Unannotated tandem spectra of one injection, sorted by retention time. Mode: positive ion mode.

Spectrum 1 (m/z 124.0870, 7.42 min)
83.059 3%; 124.086 100%

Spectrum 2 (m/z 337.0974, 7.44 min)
80.947 100%; 164.197 67%; 184.066 43%; 184.880 43%; 195.171 35%; 216.008 57%; 223.219 57%; 230.089 49%; 264.271 41%; 270.986 43%; 331.163 63%; 335.220 31%

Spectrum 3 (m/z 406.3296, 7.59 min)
81.019 3%; 111.081 6%; 184.073 7%; 219.073 6%; 220.966 4%; 293.133 3%; 311.291 4%; 337.106 3%; 339.217 21%; 347.192 3%; 357.232 6%; 360.318 9%; 361.331 8%; 362.303 3%; 373.338 3%; 383.651 3%; 399.687 7%; 399.841 4%; 406.329 100%

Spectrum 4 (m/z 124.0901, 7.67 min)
83.060 3%; 101.949 3%; 107.060 2%; 118.973 3%; 124.087 100%

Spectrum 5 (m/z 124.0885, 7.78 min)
83.062 3%; 105.046 2%; 116.969 3%; 124.087 100%

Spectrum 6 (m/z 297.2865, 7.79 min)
84.079 5%; 90.975 5%; 97.100 5%; 107.964 6%; 120.906 7%; 149.135 4%; 151.146 5%; 184.888 6%; 195.101 5%; 247.091 5%; 252.236 7%; 256.227 8%; 256.263 100%; 257.268 14%; 258.887 5%; 295.216 5%

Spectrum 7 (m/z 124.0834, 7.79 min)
84.044 5%; 102.952 2%; 115.962 3%; 116.970 3%; 124.087 100%

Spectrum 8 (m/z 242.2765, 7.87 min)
114.130 57%; 151.988 57%; 184.887 76%; 200.974 100%; 220.993 100%

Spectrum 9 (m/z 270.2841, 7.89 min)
92.049 6%; 116.975 7%; 122.036 6%; 184.885 6%; 205.928 8%; 211.095 12%; 213.080 6%; 230.143 6%; 231.118 7%; 253.112 6%; 265.053 5%; 270.283 100%

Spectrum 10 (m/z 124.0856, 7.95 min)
83.060 2%; 107.059 2%; 124.087 100%

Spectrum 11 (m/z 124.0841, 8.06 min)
74.938 2%; 84.064 2%; 94.028 2%; 108.062 2%; 116.976 3%; 124.086 100%

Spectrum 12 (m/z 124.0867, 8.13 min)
83.060 7%; 124.087 100%

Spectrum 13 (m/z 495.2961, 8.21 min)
140.067 29%; 158.967 80%; 162.904 65%; 164.918 44%; 184.890 100%; 242.846 53%; 277.975 36%; 284.820 78%; 295.322 38%; 322.351 78%; 323.354 38%; 341.312 47%; 347.826 35%; 362.927 31%; 363.178 36%; 391.272 62%; 404.753 44%; 447.856 36%; 453.334 36%; 489.812 29%; 493.297 31%; 493.431 35%; 493.487 31%

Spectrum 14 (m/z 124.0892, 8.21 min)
84.057 3%; 107.060 1%; 124.086 100%

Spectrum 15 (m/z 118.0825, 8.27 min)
76.932 100%; 94.943 20%; 112.951 24%

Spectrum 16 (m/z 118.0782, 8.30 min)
76.038 73%; 76.932 77%; 94.942 65%; 113.025 100%

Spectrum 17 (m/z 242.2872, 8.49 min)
155.078 7%; 167.144 11%; 181.184 8%; 184.886 6%; 198.097 4%; 216.117 5%; 217.872 8%; 220.877 4%; 232.116 6%; 242.283 100%

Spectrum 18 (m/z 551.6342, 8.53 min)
97.102 7%; 187.062 6%; 190.899 10%; 191.901 8%; 209.191 6%; 216.924 8%; 239.167 9%; 244.928 5%; 274.938 8%; 283.280 5%; 296.328 9%; 298.347 17%; 299.330 5%; 299.367 7%; 301.297 5%; 340.784 9%; 367.796 6%; 382.654 7%; 382.992 5%; 384.741 8%; 458.700 5%; 465.230 5%; 476.686 5%; 481.767 6%; 518.785 5%; 519.706 5%; 549.539 7%; 551.635 100%

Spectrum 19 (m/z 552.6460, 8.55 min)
184.895 5%; 282.282 5%; 298.345 6%; 550.631 100%

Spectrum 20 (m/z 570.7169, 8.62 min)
80.948 4%; 81.030 10%; 138.903 4%; 140.067 5%; 184.890 6%; 191.906 7%; 192.900 6%; 205.049 5%; 205.194 5%; 226.944 5%; 231.089 7%; 236.072 4%; 284.803 4%; 300.292 11%; 312.330 8%; 336.925 5%; 342.771 5%; 346.788 4%; 358.809 4%; 364.939 7%; 418.742 4%; 459.970 5%; 528.991 5%; 531.546 5%; 533.916 6%; 559.766 5%; 568.561 11%; 570.721 100%

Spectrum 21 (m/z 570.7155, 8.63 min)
80.946 12%; 89.059 4%; 117.089 4%; 171.114 4%; 175.132 7%; 186.122 8%; 186.892 4%; 233.176 5%; 235.994 4%; 237.121 5%; 238.913 4%; 252.878 4%; 268.943 4%; 302.204 4%; 313.199 6%; 331.238 5%; 333.017 4%; 336.930 4%; 367.201 4%; 402.757 7%; 443.205 4%; 446.809 4%; 466.698 4%; 507.087 6%; 530.286 5%; 547.032 4%; 568.566 10%; 570.721 100%

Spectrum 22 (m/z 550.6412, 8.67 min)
107.967 23%; 117.090 42%; 137.107 31%; 140.071 19%; 155.021 21%; 162.908 28%; 173.025 21%; 182.899 52%; 184.887 38%; 190.902 39%; 191.901 21%; 254.878 21%; 284.261 31%; 284.809 22%; 296.213 25%; 296.257 51%; 298.345 100%; 313.288 33%; 383.732 19%; 390.352 19%; 390.860 20%; 402.763 28%; 462.683 28%; 501.256 28%; 505.948 24%; 547.491 24%; 547.588 20%; 548.034 21%

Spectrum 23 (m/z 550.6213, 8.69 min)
87.044 3%; 90.976 2%; 97.062 3%; 117.093 2%; 133.102 2%; 140.962 3%; 143.086 3%; 184.883 2%; 190.897 3%; 211.146 2%; 216.921 3%; 246.157 3%; 267.077 2%; 294.941 3%; 296.303 3%; 298.349 4%; 302.823 4%; 308.971 2%; 328.021 4%; 356.134 3%; 371.105 3%; 415.102 2%; 492.868 3%; 503.943 3%; 547.461 3%; 548.046 5%; 549.039 2%; 550.629 100%

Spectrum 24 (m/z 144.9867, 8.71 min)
121.965 100%; 131.962 18%

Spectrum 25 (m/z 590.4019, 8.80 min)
117.089 5%; 179.181 4%; 184.889 8%; 190.971 4%; 204.090 4%; 228.821 5%; 236.236 11%; 264.274 10%; 284.824 5%; 288.129 4%; 302.843 5%; 310.307 4%; 352.798 6%; 388.872 4%; 456.825 7%; 532.386 4%; 558.582 8%; 576.569 18%; 587.454 4%; 587.553 100%; 588.547 43%; 590.402 93%

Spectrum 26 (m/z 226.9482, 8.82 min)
90.976 100%; 117.977 7%; 137.984 8%; 142.988 7%; 145.952 6%; 158.966 27%; 159.009 6%; 161.971 11%; 164.939 7%; 167.060 6%; 186.976 9%; 226.951 5%

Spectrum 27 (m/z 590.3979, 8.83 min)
117.093 5%; 175.133 5%; 208.906 4%; 228.815 4%; 236.242 9%; 263.837 4%; 264.266 24%; 352.793 6%; 371.244 5%; 420.727 6%; 558.573 5%; 576.565 24%; 587.550 100%; 588.554 43%; 590.398 95%

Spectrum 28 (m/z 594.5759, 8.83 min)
147.121 4%; 224.244 8%; 236.239 40%; 237.242 13%; 245.221 4%; 252.266 4%; 252.877 7%; 253.276 4%; 254.248 9%; 264.271 61%; 265.268 15%; 282.283 15%; 310.307 4%; 312.324 5%; 320.861 7%; 352.847 4%; 384.756 4%; 475.203 4%; 486.702 6%; 546.555 5%; 558.557 7%; 576.569 100%; 577.572 27%; 578.577 4%; 591.402 11%

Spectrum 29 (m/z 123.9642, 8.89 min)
83.060 56%; 84.054 46%; 85.039 61%; 107.058 36%; 123.965 100%

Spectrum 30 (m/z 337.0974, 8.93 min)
90.971 40%; 114.030 73%; 132.081 58%; 152.007 60%; 169.033 100%; 204.893 40%; 278.124 50%; 278.154 55%; 291.232 43%; 335.172 55%

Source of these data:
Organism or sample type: Homo sapiens
Acquired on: impact
Sample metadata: method: C18 reverse phase, ESI positive, Maxis Impact HD; extract: ethanol-water (9:1); clinical group: healthy; time: day 6; material: feces
Project: Malawi Legume Study
